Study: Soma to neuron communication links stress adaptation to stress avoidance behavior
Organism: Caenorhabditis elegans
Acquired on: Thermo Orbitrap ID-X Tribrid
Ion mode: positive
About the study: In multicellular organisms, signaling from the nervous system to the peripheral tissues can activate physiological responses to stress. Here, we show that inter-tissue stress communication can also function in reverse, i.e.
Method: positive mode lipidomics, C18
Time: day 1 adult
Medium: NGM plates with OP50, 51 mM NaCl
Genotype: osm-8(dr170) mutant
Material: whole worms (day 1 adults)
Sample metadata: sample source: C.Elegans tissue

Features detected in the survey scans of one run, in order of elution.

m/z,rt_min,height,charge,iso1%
366.212,18.28,9.0e4,-,-
274.201,18.28,8.7e4,-,-
281.175,18.28,8.5e4,-,-
725.665,18.30,6.3e5,1,45
710.677,18.30,3.5e5,-,-
742.692,18.30,3.3e5,-,-
679.587,18.30,2.7e5,-,-
812.770,18.30,2.2e5,-,-
560.379,18.30,1.1e5,-,-
770.723,18.33,5.1e5,1,64
719.579,18.33,2.6e5,1,44
742.656,18.33,2.4e5,1,66
697.598,18.33,2.4e5,-,-
747.647,18.33,1.3e5,-,-
864.690,18.35,2.1e5,-,-
829.716,18.38,2.1e5,1,44
968.768,18.43,9.3e4,-,-
985.795,18.45,1.1e5,1,55
666.603,18.51,2.2e5,-,-
329.157,18.51,9.4e4,-,-
624.593,18.53,2.0e5,-,-
891.752,18.53,1.2e5,-,-
648.629,18.56,6.5e5,-,-
688.621,18.56,4.6e5,-,-
636.629,18.56,3.7e5,-,-
720.614,18.56,3.2e5,1,53
742.656,18.56,1.5e5,-,-
748.645,18.56,1.3e5,-,-
722.630,18.58,7.8e5,1,53
413.266,18.58,5.8e5,-,-
699.553,18.58,2.6e5,-,-
812.655,18.58,1.2e5,-,-
784.702,18.61,7.3e5,1,50
756.671,18.61,6.8e5,1,53
698.666,18.63,4.2e5,-,-
856.723,18.63,2.1e5,1,68
1154.778,18.66,1.9e5,-,-
956.768,18.66,1.3e5,-,-
973.794,18.66,1.1e5,-,-
843.731,18.68,8.7e4,-,-
